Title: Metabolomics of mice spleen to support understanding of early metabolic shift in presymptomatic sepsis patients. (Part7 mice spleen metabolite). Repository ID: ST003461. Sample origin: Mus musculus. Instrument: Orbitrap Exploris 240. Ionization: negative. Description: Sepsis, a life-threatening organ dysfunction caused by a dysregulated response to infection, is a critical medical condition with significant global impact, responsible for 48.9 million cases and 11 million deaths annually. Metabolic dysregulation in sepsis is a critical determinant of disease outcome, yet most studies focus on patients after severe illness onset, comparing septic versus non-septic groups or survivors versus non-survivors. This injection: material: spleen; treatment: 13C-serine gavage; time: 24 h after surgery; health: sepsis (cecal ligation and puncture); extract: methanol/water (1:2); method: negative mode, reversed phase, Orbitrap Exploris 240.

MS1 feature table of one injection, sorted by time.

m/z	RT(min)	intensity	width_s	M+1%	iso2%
302.021	1.91	1.8e5	3	-	-
291.992	1.91	1.8e5	3	-	-
319.073	1.91	9.5e4	3	-	-
294.997	1.91	9.3e4	3	-	-
325.973	1.91	7.2e4	2	-	-
415.184	1.91	6.9e4	3	-	-
274.859	1.91	6.7e4	29	-	-
307.025	1.91	6.7e4	3	-	-
344.031	1.91	6.6e4	2	-	-
286.026	1.91	6.4e4	3	-	-
160.842	1.92	4.6e5	16	-	-
102.949	1.92	2.5e5	6	-	-
339.838	1.92	1.0e5	8	-	-
162.839	1.93	4.5e5	16	-	-
272.958	1.93	1.2e5	2	-	-
304.984	1.93	1.2e5	2	-	-
258.979	1.93	9.5e4	3	-	-
256.955	1.93	9.4e4	14	-	-
305.992	1.93	8.8e4	2	-	-
192.034	1.93	6.6e4	3	-	-
128.035	1.94	7.5e4	3	-	-
178.018	1.95	1.7e5	3	-	-
250.929	1.95	1.2e5	3	-	-
260.958	1.95	1.1e5	3	-	-
116.035	1.95	1.1e5	3	-	-
171.078	1.95	9.8e4	5	-	-
244.167	1.96	2.7e5	3	13	-
274.141	1.98	3.7e5	3	11	-
353.913	1.98	9.0e4	4	-	-
340.943	1.98	8.3e4	4	-	-
119.035	1.98	7.5e4	3	-	-
274.105	1.99	1.1e5	3	-	-
203.067	1.99	8.9e4	3	-	-
355.910	1.99	8.0e4	4	-	-
321.930	1.99	8.0e4	4	-	-
328.969	1.99	6.8e4	4	-	-
229.874	2.00	1.9e5	13	-	-
221.842	2.00	1.4e5	9	-	-
257.819	2.00	9.5e4	10	-	-
201.088	2.00	6.4e4	12	-	-
207.837	2.01	4.5e5	9	-	-
205.840	2.01	4.2e5	9	-	-
219.845	2.01	1.9e5	9	-	-
129.936	2.01	1.5e5	11	-	-
100.934	2.01	1.5e5	9	-	-
187.874	2.01	1.3e5	6	-	-
197.808	2.01	1.2e5	9	-	-
195.811	2.01	1.1e5	9	-	-
255.822	2.01	1.1e5	9	-	-
293.885	2.01	8.0e4	9	-	-
199.805	2.01	6.5e4	9	-	-
163.847	2.02	1.8e5	8	-	-
511.793	2.02	1.2e5	13	20	-
219.863	2.02	1.2e5	9	-	-
123.902	2.02	1.1e5	9	-	-
153.913	2.02	1.0e5	9	-	-
179.936	2.02	1.0e5	14	-	-
223.902	2.02	8.6e4	9	-	-
123.878	2.02	6.9e4	5	-	-
143.884	2.02	6.8e4	5	-	-
213.873	2.02	6.7e4	8	-	-
197.902	2.04	3.7e5	9	-	-
209.834	2.04	1.3e5	9	-	-
199.899	2.04	1.3e5	9	-	-
465.787	2.04	9.1e4	13	36	-
133.907	2.04	7.4e4	9	-	-
257.914	2.04	6.1e4	13	-	-
161.850	2.05	1.6e5	9	-	-
239.903	2.05	1.2e5	13	-	-
129.867	2.05	1.0e5	9	-	-
189.870	2.05	9.2e4	9	-	-
238.875	2.05	8.7e4	9	-	-
231.871	2.05	7.4e4	13	-	-
91.912	2.05	6.1e4	9	-	-
249.055	2.07	8.5e4	4	-	-
178.920	2.08	4.0e5	5	4	29
377.898	2.08	7.9e4	5	-	-
334.880	2.08	6.6e4	7	-	-
389.168	2.08	6.1e4	4	-	-
186.046	2.10	3.7e5	4	-	-
229.952	2.10	2.1e5	4	11	12
232.976	2.10	2.0e5	4	-	-
187.978	2.10	1.9e5	4	-	-
268.978	2.10	1.9e5	4	14	-
188.949	2.10	1.6e5	4	-	-
229.972	2.10	1.5e5	4	-	-
203.014	2.10	1.2e5	4	-	-
313.005	2.10	1.2e5	4	-	-
144.959	2.10	1.1e5	4	-	-
183.947	2.10	1.1e5	4	-	-
332.900	2.10	9.7e4	4	-	-
115.021	2.10	8.2e4	4	-	-
234.976	2.10	8.0e4	4	-	-
87.009	2.10	7.6e4	4	-	-
420.916	2.10	7.0e4	4	-	-
227.973	2.10	6.9e4	3	-	-
221.012	2.10	6.4e4	3	-	-
171.947	2.11	3.4e5	5	-	-
227.937	2.11	2.5e5	4	-	-
346.880	2.11	1.8e5	6	18	-
